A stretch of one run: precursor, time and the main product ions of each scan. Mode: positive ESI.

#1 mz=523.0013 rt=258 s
177.109 / 76; 260.931 / 76; 339.914 / 78; 402.205 / 76; 424.477 / 100; 437.257 / 75; 490.223 / 83; 511.615 / 75; 513.772 / 98; 515.754 / 76

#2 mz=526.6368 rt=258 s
166.059 / 89; 199.094 / 91; 221.139 / 81; 261.138 / 75; 284.152 / 100; 345.076 / 85; 347.164 / 87; 419.224 / 81; 437.242 / 90; 463.751 / 76

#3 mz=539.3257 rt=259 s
187.095 / 65; 188.100 / 61; 210.119 / 59; 239.150 / 56; 261.132 / 81; 331.169 / 74; 342.911 / 59; 393.203 / 73; 437.244 / 100; 523.290 / 58; 525.284 / 62

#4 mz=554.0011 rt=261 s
177.115 / 55; 188.100 / 33; 195.127 / 39; 221.141 / 72; 254.135 / 35; 353.182 / 44; 391.186 / 35; 393.210 / 41; 454.492 / 37; 479.233 / 36; 524.281 / 59; 525.296 / 100; 551.318 / 43; 552.311 / 36

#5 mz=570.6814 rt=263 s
177.111 / 100; 199.095 / 31; 221.136 / 47; 358.675 / 33; 360.866 / 33; 394.209 / 31; 415.252 / 37; 437.254 / 27; 448.087 / 28; 479.248 / 48; 498.541 / 37; 523.285 / 45; 525.283 / 42; 567.302 / 43

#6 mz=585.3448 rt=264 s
177.109 / 63; 221.135 / 100; 222.902 / 33; 348.171 / 34; 377.089 / 38; 392.195 / 33; 393.208 / 43; 405.714 / 47; 437.250 / 33; 482.268 / 47; 490.253 / 37; 523.269 / 48; 558.280 / 39; 570.308 / 35

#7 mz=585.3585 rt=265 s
177.110 / 60; 194.833 / 53; 215.086 / 44; 221.143 / 100; 349.183 / 59; 353.210 / 44; 367.259 / 48; 435.226 / 44; 436.227 / 42; 437.224 / 69; 489.985 / 70; 525.314 / 43; 527.316 / 48; 569.338 / 63

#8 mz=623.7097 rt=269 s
201.026 / 19; 206.947 / 15; 221.139 / 16; 250.934 / 16; 317.140 / 19; 331.054 / 17; 366.198 / 18; 383.166 / 21; 513.538 / 18; 529.721 / 21; 531.855 / 16; 560.191 / 15; 600.328 / 15; 622.026 / 100

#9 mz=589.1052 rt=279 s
174.075 / 27; 177.114 / 100; 219.117 / 27; 221.140 / 33; 236.068 / 30; 279.123 / 27; 349.180 / 33; 393.215 / 35; 403.213 / 27; 437.238 / 62; 463.277 / 26; 481.254 / 24; 488.577 / 32; 569.314 / 37

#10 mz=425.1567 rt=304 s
203.056 / 15; 204.077 / 11; 212.085 / 13; 242.076 / 13; 249.040 / 12; 250.795 / 10; 257.049 / 9; 289.073 / 10; 314.251 / 11; 317.195 / 13; 337.044 / 12; 340.967 / 10; 404.258 / 9; 425.161 / 100

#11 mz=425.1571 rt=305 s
185.134 / 5; 229.048 / 9; 239.119 / 6; 250.996 / 5; 264.953 / 8; 267.054 / 6; 271.236 / 6; 305.102 / 9; 329.183 / 5; 357.069 / 6; 365.125 / 6; 368.954 / 5; 407.136 / 6; 425.160 / 100

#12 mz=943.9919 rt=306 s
213.067 / 9; 263.081 / 10; 363.075 / 13; 366.183 / 11; 442.969 / 10; 480.470 / 16; 493.103 / 16; 507.480 / 11; 539.095 / 10; 641.174 / 10; 769.431 / 12; 773.588 / 9; 797.899 / 10; 943.984 / 100

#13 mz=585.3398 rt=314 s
202.106 / 17; 228.121 / 17; 283.985 / 15; 324.213 / 65; 325.213 / 13; 332.191 / 15; 334.843 / 12; 371.221 / 100; 372.214 / 15; 372.237 / 22; 397.227 / 15; 403.224 / 13; 425.724 / 21; 529.456 / 12

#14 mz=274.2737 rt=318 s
185.039 / 2; 211.064 / 3; 212.233 / 2; 217.158 / 5; 231.088 / 3; 240.229 / 2; 241.240 / 15; 256.263 / 26; 257.266 / 9; 257.981 / 3; 258.271 / 2; 265.109 / 2; 272.250 / 3; 274.276 / 100

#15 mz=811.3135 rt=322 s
167.046 / 4; 409.164 / 27; 410.166 / 3; 425.136 / 100; 426.140 / 35; 427.133 / 16; 440.068 / 3; 464.857 / 4; 491.274 / 4; 498.982 / 4; 540.218 / 4; 553.139 / 3; 596.719 / 4; 657.105 / 3

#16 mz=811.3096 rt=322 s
229.891 / 10; 260.980 / 7; 300.736 / 7; 321.128 / 7; 409.160 / 40; 410.170 / 11; 425.140 / 100; 426.151 / 17; 534.103 / 7; 567.710 / 7; 571.785 / 8; 594.235 / 7; 684.195 / 8; 711.002 / 7

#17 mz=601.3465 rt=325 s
206.021 / 47; 231.051 / 10; 249.064 / 44; 250.068 / 11; 308.258 / 12; 332.260 / 17; 350.269 / 100; 351.267 / 14; 375.306 / 13; 430.234 / 12; 448.240 / 12; 466.260 / 28; 473.278 / 20; 474.275 / 9

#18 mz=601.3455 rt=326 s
206.020 / 42; 231.052 / 13; 249.062 / 68; 250.064 / 10; 308.257 / 17; 332.257 / 11; 350.268 / 100; 351.263 / 13; 375.303 / 13; 430.234 / 23; 448.240 / 15; 466.252 / 25; 473.274 / 22; 474.276 / 9

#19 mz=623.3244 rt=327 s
229.071 / 50; 266.007 / 46; 279.022 / 48; 301.010 / 58; 308.257 / 56; 347.163 / 49; 372.259 / 63; 378.079 / 58; 381.207 / 49; 470.222 / 49; 488.232 / 95; 500.320 / 51; 539.998 / 96; 580.286 / 100

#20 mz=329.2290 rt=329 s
198.133 / 15; 215.950 / 10; 216.144 / 11; 219.052 / 7; 236.017 / 8; 259.205 / 11; 262.134 / 9; 285.253 / 9; 295.169 / 12; 301.156 / 13; 311.154 / 11; 313.218 / 8; 329.229 / 100

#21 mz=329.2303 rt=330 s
170.928 / 12; 201.049 / 14; 237.106 / 9; 244.993 / 16; 272.222 / 11; 313.202 / 12; 327.219 / 25; 329.228 / 100

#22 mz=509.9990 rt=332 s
259.943 / 35; 284.183 / 32; 357.880 / 31; 366.960 / 33; 377.465 / 37; 379.002 / 29; 408.213 / 44; 424.521 / 38; 433.480 / 100; 433.985 / 54; 435.128 / 41; 442.990 / 30; 453.362 / 29; 454.188 / 33

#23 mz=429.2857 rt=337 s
202.097 / 11; 227.992 / 9; 246.852 / 11; 262.020 / 8; 267.090 / 7; 284.958 / 7; 335.189 / 7; 343.011 / 7; 346.135 / 8; 347.146 / 10; 381.194 / 7; 387.233 / 21; 389.105 / 9; 429.287 / 100

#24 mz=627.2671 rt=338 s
185.130 / 35; 237.094 / 14; 245.156 / 21; 246.155 / 15; 251.121 / 14; 367.024 / 14; 368.140 / 21; 447.196 / 38; 480.304 / 18; 486.958 / 15; 507.220 / 51; 567.240 / 100; 568.256 / 32; 627.262 / 64

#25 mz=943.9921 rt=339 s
320.962 / 11; 410.157 / 10; 427.671 / 10; 449.253 / 9; 450.077 / 11; 495.152 / 9; 563.279 / 10; 606.447 / 10; 632.641 / 13; 664.621 / 9; 704.178 / 10; 733.350 / 9; 881.952 / 13; 943.991 / 100

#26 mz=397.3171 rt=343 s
175.117 / 45; 192.079 / 5; 200.997 / 4; 205.190 / 5; 223.205 / 5; 294.278 / 11; 335.049 / 5; 337.283 / 13; 338.268 / 58; 339.275 / 6; 379.308 / 6; 380.293 / 28; 381.290 / 5; 397.318 / 100

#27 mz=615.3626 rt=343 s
206.019 / 56; 249.060 / 43; 313.082 / 16; 364.286 / 100; 365.289 / 31; 372.314 / 13; 409.168 / 15; 425.238 / 14; 444.265 / 17; 462.257 / 14; 468.530 / 17; 480.270 / 19; 487.291 / 22; 530.337 / 15

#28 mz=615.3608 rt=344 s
206.020 / 70; 232.250 / 18; 249.066 / 45; 346.276 / 30; 359.146 / 27; 364.281 / 100; 365.281 / 23; 387.199 / 19; 409.170 / 32; 444.250 / 56; 461.170 / 18; 481.265 / 18; 487.262 / 18; 571.310 / 19

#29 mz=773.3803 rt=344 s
207.054 / 10; 331.129 / 100; 332.134 / 14; 353.310 / 16; 383.259 / 10; 387.195 / 83; 388.199 / 11; 409.172 / 28; 492.218 / 11; 532.188 / 9; 563.707 / 9; 603.015 / 11; 625.594 / 12; 693.989 / 9

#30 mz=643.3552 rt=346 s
184.035 / 14; 193.098 / 48; 206.019 / 30; 231.051 / 44; 248.033 / 79; 248.100 / 13; 249.033 / 13; 249.064 / 93; 266.042 / 51; 273.063 / 43; 284.053 / 100; 291.075 / 98; 309.087 / 37; 327.096 / 32

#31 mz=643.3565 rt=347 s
193.099 / 58; 206.020 / 55; 248.030 / 70; 249.063 / 48; 266.042 / 53; 284.053 / 75; 291.073 / 100; 299.261 / 13; 309.090 / 26; 314.122 / 13; 401.126 / 13; 434.290 / 14; 540.958 / 18; 560.769 / 15

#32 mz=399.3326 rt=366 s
175.116 / 21; 181.124 / 9; 204.053 / 10; 225.222 / 10; 296.302 / 9; 321.301 / 8; 339.220 / 15; 339.302 / 15; 340.166 / 8; 340.285 / 66; 347.189 / 8; 380.744 / 8; 382.310 / 38; 399.338 / 100

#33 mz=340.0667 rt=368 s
173.049 / 12; 174.118 / 20; 187.152 / 18; 206.008 / 77; 220.027 / 13; 221.023 / 13; 226.904 / 12; 248.020 / 60; 249.018 / 13; 261.069 / 16; 280.044 / 100; 281.054 / 26; 282.052 / 28; 308.039 / 19

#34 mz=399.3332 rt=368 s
175.117 / 27; 199.057 / 20; 214.921 / 16; 224.962 / 15; 242.245 / 34; 247.116 / 15; 265.137 / 21; 302.947 / 20; 305.109 / 15; 339.302 / 27; 340.287 / 78; 382.307 / 82; 383.310 / 21; 399.335 / 100

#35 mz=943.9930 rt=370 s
250.887 / 16; 354.311 / 18; 359.086 / 18; 402.909 / 18; 420.181 / 20; 476.278 / 22; 593.153 / 16; 612.258 / 16; 650.249 / 21; 749.942 / 16; 761.024 / 17; 885.367 / 25; 905.153 / 20; 943.988 / 100

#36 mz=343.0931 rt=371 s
173.041 / 16; 174.035 / 18; 200.038 / 9; 217.053 / 15; 229.045 / 10; 261.019 / 100; 262.022 / 25; 265.182 / 10; 266.925 / 10; 274.054 / 12; 282.954 / 10; 297.104 / 17; 321.027 / 9; 341.164 / 11

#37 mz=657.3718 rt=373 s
193.097 / 51; 206.022 / 36; 231.053 / 14; 248.032 / 89; 249.065 / 57; 255.013 / 17; 266.054 / 20; 273.062 / 50; 284.052 / 100; 286.070 / 12; 291.072 / 81; 309.084 / 22; 327.091 / 17; 446.006 / 11

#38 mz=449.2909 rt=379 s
199.124 / 6; 225.098 / 9; 242.126 / 25; 268.108 / 27; 269.107 / 14; 281.109 / 6; 285.130 / 6; 324.208 / 51; 325.207 / 7; 350.185 / 100; 351.189 / 15; 353.247 / 88; 367.209 / 10; 446.315 / 14

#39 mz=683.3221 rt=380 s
216.130 / 8; 242.184 / 8; 290.114 / 12; 378.321 / 10; 409.208 / 8; 421.120 / 6; 437.215 / 10; 444.200 / 8; 450.743 / 7; 472.711 / 10; 488.267 / 6; 595.306 / 7; 625.006 / 8; 683.326 / 100

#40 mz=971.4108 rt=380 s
253.183 / 14; 289.192 / 17; 402.679 / 16; 443.499 / 16; 537.292 / 14; 538.315 / 17; 546.724 / 17; 598.883 / 12; 731.217 / 14; 782.618 / 13; 858.945 / 12; 911.393 / 41; 913.388 / 15; 971.411 / 100

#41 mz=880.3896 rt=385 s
305.082 / 13; 318.218 / 17; 347.169 / 12; 361.258 / 18; 445.222 / 12; 678.013 / 13; 709.375 / 15; 756.938 / 15; 761.360 / 13; 785.436 / 13; 820.389 / 33; 821.386 / 26; 822.378 / 27; 880.395 / 100

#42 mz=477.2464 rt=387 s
247.083 / 7; 251.194 / 5; 332.958 / 4; 364.993 / 5; 371.144 / 8; 378.248 / 4; 380.807 / 4; 388.969 / 4; 397.180 / 43; 398.189 / 12; 399.200 / 4; 438.015 / 6; 475.290 / 4; 477.245 / 100

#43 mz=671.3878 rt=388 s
175.093 / 22; 184.038 / 54; 193.097 / 51; 206.022 / 54; 231.055 / 29; 248.030 / 60; 249.067 / 54; 266.042 / 93; 267.046 / 37; 273.064 / 30; 284.052 / 84; 291.073 / 100; 298.968 / 21; 327.091 / 25

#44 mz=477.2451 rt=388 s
222.866 / 3; 258.981 / 2; 269.130 / 3; 307.121 / 5; 311.190 / 3; 332.993 / 3; 341.200 / 3; 344.223 / 2; 347.187 / 3; 397.182 / 33; 397.422 / 2; 398.190 / 15; 474.280 / 3; 477.246 / 100

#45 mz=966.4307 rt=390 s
307.094 / 5; 559.688 / 6; 589.359 / 5; 591.492 / 5; 643.518 / 5; 662.367 / 5; 694.015 / 6; 787.366 / 8; 846.383 / 7; 906.405 / 16; 906.457 / 7; 907.399 / 9; 922.001 / 5; 966.429 / 100

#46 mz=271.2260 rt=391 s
173.098 / 51; 173.993 / 44; 183.122 / 100; 192.177 / 64; 209.151 / 49; 214.094 / 46; 230.986 / 45; 239.137 / 22; 242.087 / 66; 243.088 / 90; 244.096 / 31

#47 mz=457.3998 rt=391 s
237.141 / 14; 249.108 / 12; 294.294 / 9; 314.209 / 7; 331.818 / 7; 336.329 / 7; 375.165 / 7; 380.315 / 45; 393.277 / 12; 398.332 / 60; 399.331 / 41; 400.344 / 7; 413.414 / 9; 457.397 / 100

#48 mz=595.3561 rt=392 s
194.860 / 12; 237.153 / 13; 279.122 / 11; 294.167 / 69; 295.171 / 26; 298.158 / 21; 299.179 / 12; 320.186 / 15; 324.180 / 58; 325.184 / 28; 340.236 / 11; 577.342 / 23; 578.348 / 12; 595.355 / 100

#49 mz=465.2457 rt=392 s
191.140 / 1; 251.067 / 1; 271.088 / 2; 313.275 / 1; 367.263 / 14; 368.265 / 3; 380.441 / 2; 382.019 / 2; 392.180 / 2; 412.999 / 2; 429.021 / 3; 432.019 / 1; 449.039 / 2; 465.246 / 100

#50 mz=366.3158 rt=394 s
164.994 / 9; 185.124 / 9; 198.094 / 10; 200.157 / 9; 201.161 / 22; 205.106 / 10; 211.148 / 9; 225.163 / 16; 226.162 / 11; 271.192 / 9; 285.237 / 8; 315.006 / 10; 364.225 / 12; 366.315 / 100

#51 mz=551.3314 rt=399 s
249.130 / 16; 280.150 / 34; 294.165 / 29; 295.168 / 13; 307.226 / 30; 364.999 / 14; 370.141 / 15; 383.030 / 14; 390.021 / 15; 457.338 / 15; 464.301 / 15; 503.787 / 16; 533.316 / 28; 551.323 / 100

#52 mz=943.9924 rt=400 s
216.035 / 22; 323.156 / 18; 370.136 / 18; 414.207 / 20; 506.809 / 17; 521.151 / 17; 583.251 / 16; 603.795 / 18; 667.019 / 18; 682.637 / 19; 732.231 / 22; 755.186 / 17; 827.213 / 19; 943.985 / 100

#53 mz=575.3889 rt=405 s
209.117 / 20; 233.190 / 100; 234.196 / 29; 254.179 / 22; 261.223 / 22; 272.186 / 32; 277.208 / 33; 277.226 / 28; 278.218 / 30; 300.219 / 28; 397.102 / 21; 447.262 / 21; 545.955 / 25; 573.173 / 61

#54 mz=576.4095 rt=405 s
177.109 / 10; 177.128 / 7; 209.115 / 18; 233.190 / 87; 234.190 / 7; 235.126 / 9; 275.229 / 9; 277.218 / 100; 278.215 / 18; 282.209 / 10; 300.216 / 7; 463.691 / 7; 489.199 / 7; 576.403 / 11

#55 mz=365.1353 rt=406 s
179.144 / 10; 243.101 / 7; 247.010 / 8; 258.917 / 14; 284.301 / 36; 286.251 / 9; 291.225 / 8; 298.958 / 11; 300.156 / 8; 317.166 / 12; 329.183 / 8; 330.318 / 9; 363.233 / 10; 365.134 / 100

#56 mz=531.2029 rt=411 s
267.092 / 11; 285.098 / 29; 286.103 / 5; 303.111 / 16; 304.116 / 5; 395.138 / 5; 413.147 / 26; 415.149 / 5; 431.167 / 6; 451.320 / 6; 495.224 / 92; 496.229 / 15; 497.234 / 4; 531.202 / 100

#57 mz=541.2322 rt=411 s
267.087 / 4; 285.104 / 7; 286.110 / 4; 303.110 / 9; 385.190 / 4; 413.145 / 7; 414.149 / 3; 479.257 / 13; 480.264 / 11; 495.223 / 25; 496.234 / 5; 513.251 / 3; 539.414 / 3; 541.231 / 100

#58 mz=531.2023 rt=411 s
174.125 / 9; 267.087 / 9; 285.100 / 18; 303.109 / 27; 348.977 / 5; 395.131 / 6; 413.149 / 32; 414.158 / 13; 451.334 / 16; 452.336 / 9; 475.215 / 5; 495.227 / 75; 496.230 / 21; 531.203 / 100

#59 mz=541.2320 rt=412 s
227.201 / 9; 272.886 / 8; 285.104 / 24; 335.043 / 9; 383.182 / 8; 403.197 / 7; 413.138 / 9; 423.117 / 10; 479.271 / 36; 480.262 / 13; 495.236 / 24; 517.118 / 7; 538.347 / 13; 541.232 / 100

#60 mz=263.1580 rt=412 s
203.068 / 8; 207.051 / 10; 207.097 / 100; 208.098 / 21; 211.104 / 11; 220.115 / 6; 232.099 / 6; 239.127 / 12; 246.110 / 8; 261.124 / 15; 263.158 / 49

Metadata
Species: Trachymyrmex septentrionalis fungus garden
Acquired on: maXis
Material: fungus garden
Method: C18 reversed phase, ESI, maXis Q-TOF
Extract: dichloromethane/methanol
Data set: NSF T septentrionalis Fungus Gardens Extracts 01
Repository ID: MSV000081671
